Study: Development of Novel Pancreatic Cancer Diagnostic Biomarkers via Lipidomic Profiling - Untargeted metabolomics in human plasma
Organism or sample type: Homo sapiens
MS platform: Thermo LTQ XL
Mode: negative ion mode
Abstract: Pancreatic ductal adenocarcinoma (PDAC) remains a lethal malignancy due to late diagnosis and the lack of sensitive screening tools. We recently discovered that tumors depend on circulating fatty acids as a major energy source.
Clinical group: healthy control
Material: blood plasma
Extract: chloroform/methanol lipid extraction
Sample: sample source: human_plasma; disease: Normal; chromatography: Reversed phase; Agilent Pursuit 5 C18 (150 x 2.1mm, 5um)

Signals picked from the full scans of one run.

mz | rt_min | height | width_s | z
180.972 | 1.22 | 5.2e5 | 7 | -
238.931 | 1.22 | 4.8e5 | 8 | -
248.959 | 1.22 | 4.2e5 | 6 | -
157.011 | 1.22 | 3.8e5 | 8 | -
306.918 | 1.22 | 2.3e5 | 5 | -
209.066 | 1.22 | 2.1e5 | 8 | -
89.024 | 1.26 | 3.2e5 | 13 | -
146.983 | 1.30 | 2.7e5 | 8 | -
160.915 | 1.31 | 1.5e5 | 3 | -
218.873 | 1.31 | 1.3e5 | 3 | -
167.021 | 1.32 | 2.5e5 | 7 | -
266.803 | 1.32 | 1.3e5 | 11 | -
268.800 | 1.33 | 1.9e5 | 19 | -
210.841 | 1.35 | 1.7e5 | 21 | -
208.845 | 1.35 | 1.3e5 | 16 | -
152.883 | 1.36 | 2.7e5 | 22 | -
367.157 | 1.37 | 2.6e5 | 2 | -
129.055 | 1.38 | 4.7e5 | 6 | -
150.886 | 1.42 | 2.9e5 | 20 | -
369.173 | 1.44 | 1.3e5 | 3 | -
160.842 | 1.55 | 9.1e5 | 34 | -
162.839 | 1.55 | 8.6e5 | 34 | -
164.836 | 1.55 | 3.0e5 | 23 | -
154.898 | 1.56 | 8.2e4 | 3 | -
197.807 | 1.78 | 4.3e5 | 32 | -
91.004 | 1.79 | 3.4e5 | 10 | -
195.810 | 1.79 | 3.2e5 | 32 | -
199.804 | 1.79 | 2.0e5 | 32 | -
420.248 | 1.80 | 2.8e6 | 8 | 1
410.220 | 1.80 | 2.5e6 | 13 | 1
374.243 | 1.80 | 3.9e5 | 9 | -
343.993 | 1.80 | 1.5e5 | 72 | -
164.854 | 1.86 | 1.6e5 | 5 | -
152.883 | 1.86 | 1.3e5 | 21 | -
164.927 | 1.86 | 1.2e5 | 7 | -
255.821 | 1.94 | 9.9e4 | 13 | -
164.908 | 1.95 | 1.1e5 | 3 | -
164.835 | 1.95 | 9.6e4 | 2 | -
257.818 | 1.96 | 1.1e5 | 11 | -
219.844 | 1.97 | 1.1e5 | 14 | -
221.841 | 1.97 | 7.7e4 | 7 | -
129.055 | 1.97 | 7.1e4 | 11 | -
464.300 | 2.02 | 8.0e4 | 4 | -
293.174 | 2.09 | 3.8e5 | 9 | 1
329.151 | 2.09 | 1.1e5 | 7 | -
191.107 | 2.10 | 2.6e5 | 8 | -
164.927 | 2.14 | 1.3e5 | 41 | -
160.915 | 2.14 | 9.1e4 | 18 | -
426.215 | 2.22 | 1.6e5 | 8 | -
390.238 | 2.23 | 2.4e5 | 8 | -
228.902 | 2.23 | 9.3e4 | 55 | -
230.899 | 2.26 | 6.0e4 | 17 | -
232.914 | 2.34 | 6.7e4 | 19 | -
296.889 | 2.34 | 5.6e4 | 11 | -
240.927 | 2.46 | 4.6e4 | 6 | -
267.123 | 2.49 | 5.6e4 | 4 | -
448.305 | 2.54 | 3.4e5 | 7 | 1
212.978 | 2.55 | 2.6e5 | 65 | -
91.004 | 2.55 | 2.2e5 | 4 | -
170.944 | 2.55 | 1.6e5 | 56 | -
168.989 | 2.55 | 1.6e5 | 94 | -
242.942 | 2.55 | 8.5e4 | 57 | -
187.006 | 2.55 | 8.3e4 | 45 | -
154.974 | 2.55 | 7.3e4 | 54 | -
112.985 | 2.56 | 1.2e6 | 84 | -
238.931 | 2.56 | 1.9e5 | 62 | -
174.955 | 2.56 | 1.8e5 | 62 | -
104.954 | 2.56 | 1.8e5 | 77 | -
129.055 | 2.56 | 7.4e4 | 24 | -
265.147 | 2.67 | 1.6e5 | 9 | -
233.154 | 2.72 | 1.1e5 | 8 | -
306.918 | 2.85 | 8.7e4 | 51 | -
239.066 | 2.96 | 7.7e4 | 4 | -
311.167 | 2.97 | 6.7e4 | 14 | -
391.295 | 3.15 | 3.9e6 | 7 | 1
427.271 | 3.15 | 5.5e5 | 7 | 1
459.282 | 3.15 | 2.8e5 | 8 | 1
449.253 | 3.15 | 1.3e5 | 8 | -
325.183 | 3.22 | 8.7e4 | 12 | -
306.918 | 3.22 | 6.7e4 | 23 | -
170.944 | 3.22 | 6.5e4 | 23 | -
242.943 | 3.22 | 6.3e4 | 22 | -
293.178 | 3.24 | 2.2e5 | 6 | -
295.226 | 3.24 | 6.9e4 | 5 | -
241.180 | 3.24 | 5.8e4 | 4 | -
250.144 | 3.25 | 8.3e5 | 6 | 1
376.224 | 3.29 | 4.9e4 | 3 | -
343.226 | 3.32 | 1.0e5 | 12 | -
180.972 | 3.35 | 2.8e5 | 84 | -
248.959 | 3.35 | 2.7e5 | 73 | -
316.946 | 3.35 | 1.3e5 | 33 | -
323.170 | 3.38 | 3.4e5 | 5 | -
313.141 | 3.38 | 1.8e5 | 6 | -
277.165 | 3.38 | 8.8e4 | 5 | -
315.139 | 3.38 | 7.1e4 | 3 | -
339.199 | 3.44 | 8.8e4 | 13 | -
321.210 | 3.46 | 4.7e4 | 4 | -
384.933 | 3.49 | 4.7e4 | 23 | -
485.280 | 3.54 | 6.0e4 | 17 | -
512.297 | 3.55 | 3.7e5 | 6 | 1
502.268 | 3.55 | 3.7e4 | 3 | -
580.284 | 3.57 | 3.3e4 | 3 | -
586.312 | 3.58 | 9.5e4 | 6 | -
562.312 | 3.60 | 7.1e4 | 6 | -
319.227 | 3.63 | 1.3e5 | 5 | -
321.209 | 3.64 | 6.1e4 | 5 | -
473.281 | 3.69 | 2.5e5 | 6 | 1
538.312 | 3.70 | 5.4e5 | 6 | 1
378.240 | 3.70 | 1.4e5 | 5 | -
606.299 | 3.70 | 4.5e4 | 3 | -
528.284 | 3.70 | 3.7e4 | 3 | -
157.011 | 3.71 | 5.0e4 | 22 | -
632.314 | 3.75 | 4.1e4 | 4 | -
249.148 | 3.78 | 9.0e4 | 4 | -
612.328 | 3.81 | 1.5e5 | 5 | 1
349.240 | 3.81 | 8.6e4 | 5 | -
588.327 | 3.83 | 5.3e5 | 5 | 1
524.275 | 3.83 | 1.4e5 | 5 | 1
526.313 | 3.83 | 1.1e5 | 5 | -
500.275 | 3.86 | 2.6e5 | 5 | 1
504.307 | 3.87 | 2.7e4 | 2 | -
564.328 | 3.88 | 2.0e6 | 5 | 1
476.276 | 3.89 | 3.9e5 | 5 | 1
554.300 | 3.89 | 7.2e4 | 6 | -
218.971 | 3.89 | 3.6e4 | 15 | -
632.315 | 3.90 | 5.4e4 | 5 | -
346.175 | 3.94 | 9.0e4 | 4 | -
552.328 | 3.94 | 5.1e4 | 4 | -
379.232 | 3.97 | 9.7e4 | 4 | -
614.343 | 3.97 | 3.1e4 | 3 | -
608.315 | 3.98 | 8.5e4 | 8 | -
248.959 | 3.99 | 7.5e4 | 4 | -
180.972 | 3.99 | 7.0e4 | 8 | -
157.011 | 4.00 | 4.3e4 | 7 | -
590.343 | 4.03 | 1.7e5 | 4 | 1
566.343 | 4.03 | 1.6e5 | 4 | 1
530.299 | 4.06 | 9.7e4 | 14 | 1
271.227 | 4.06 | 3.3e4 | 4 | -
115.150 | 4.06 | 2.6e4 | 5 | -
540.328 | 4.08 | 4.2e6 | 7 | 1
102.976 | 4.08 | 1.0e5 | 4 | -
480.307 | 4.08 | 6.9e4 | 7 | -
128.975 | 4.09 | 5.6e4 | 4 | -
452.276 | 4.09 | 2.4e5 | 5 | 1
154.974 | 4.09 | 7.0e4 | 10 | -
218.971 | 4.13 | 4.1e4 | 6 | -
339.231 | 4.14 | 2.0e5 | 4 | 1
297.242 | 4.17 | 9.5e4 | 4 | -
566.343 | 4.18 | 1.9e6 | 5 | 1
556.315 | 4.18 | 7.1e4 | 6 | -
478.292 | 4.19 | 3.1e5 | 5 | 1
301.216 | 4.21 | 8.9e4 | 4 | -
634.330 | 4.21 | 6.4e4 | 7 | -
271.227 | 4.23 | 4.7e5 | 4 | 1
339.214 | 4.24 | 8.4e4 | 3 | -
112.985 | 4.27 | 6.7e5 | 19 | -
436.281 | 4.27 | 3.4e5 | 5 | 1
524.333 | 4.27 | 2.0e5 | 5 | 1
465.338 | 4.27 | 8.2e4 | 7 | -
157.011 | 4.27 | 5.6e4 | 10 | -
495.313 | 4.29 | 3.7e4 | 4 | -
592.359 | 4.31 | 3.2e4 | 3 | -
554.344 | 4.32 | 2.4e5 | 8 | 1
297.242 | 4.32 | 5.8e4 | 4 | -
622.331 | 4.32 | 2.7e4 | 3 | -
248.959 | 4.35 | 1.4e5 | 11 | -
180.972 | 4.35 | 1.2e5 | 17 | -
316.946 | 4.35 | 5.7e4 | 9 | -
526.349 | 4.36 | 1.7e5 | 5 | 1
462.297 | 4.36 | 1.4e5 | 5 | -
438.297 | 4.36 | 4.8e4 | 3 | -
479.354 | 4.37 | 8.5e4 | 9 | -
327.232 | 4.41 | 4.9e5 | 4 | 1
745.607 | 4.41 | 9.8e4 | 8 | 1
395.218 | 4.41 | 7.1e4 | 4 | -
509.328 | 4.41 | 6.2e4 | 5 | -
669.576 | 4.43 | 1.0e5 | 9 | 1
552.364 | 4.44 | 6.0e4 | 4 | -
735.579 | 4.45 | 3.6e4 | 5 | -
659.546 | 4.47 | 6.1e4 | 6 | -
465.302 | 4.48 | 3.5e6 | 5 | 1
533.289 | 4.48 | 8.8e4 | 3 | -
343.993 | 4.48 | 6.9e4 | 13 | -
303.232 | 4.49 | 4.1e5 | 5 | 1
493.370 | 4.49 | 8.3e4 | 5 | -
396.216 | 4.51 | 1.0e5 | 4 | -
299.258 | 4.52 | 1.2e5 | 3 | -
453.205 | 4.52 | 1.1e5 | 2 | -
445.330 | 4.52 | 7.6e4 | 3 | -
279.232 | 4.53 | 3.1e5 | 3 | -
363.208 | 4.53 | 2.2e5 | 4 | -
389.207 | 4.53 | 1.1e5 | 4 | -
480.307 | 4.54 | 3.8e5 | 4 | 1
568.358 | 4.55 | 1.0e6 | 7 | 1
744.420 | 4.58 | 3.3e4 | 3 | -
636.346 | 4.59 | 4.7e4 | 6 | -
425.304 | 4.59 | 2.9e4 | 3 | -
794.505 | 4.63 | 3.3e4 | 3 | -
479.317 | 4.66 | 1.7e5 | 7 | 1
507.385 | 4.66 | 4.7e4 | 6 | -
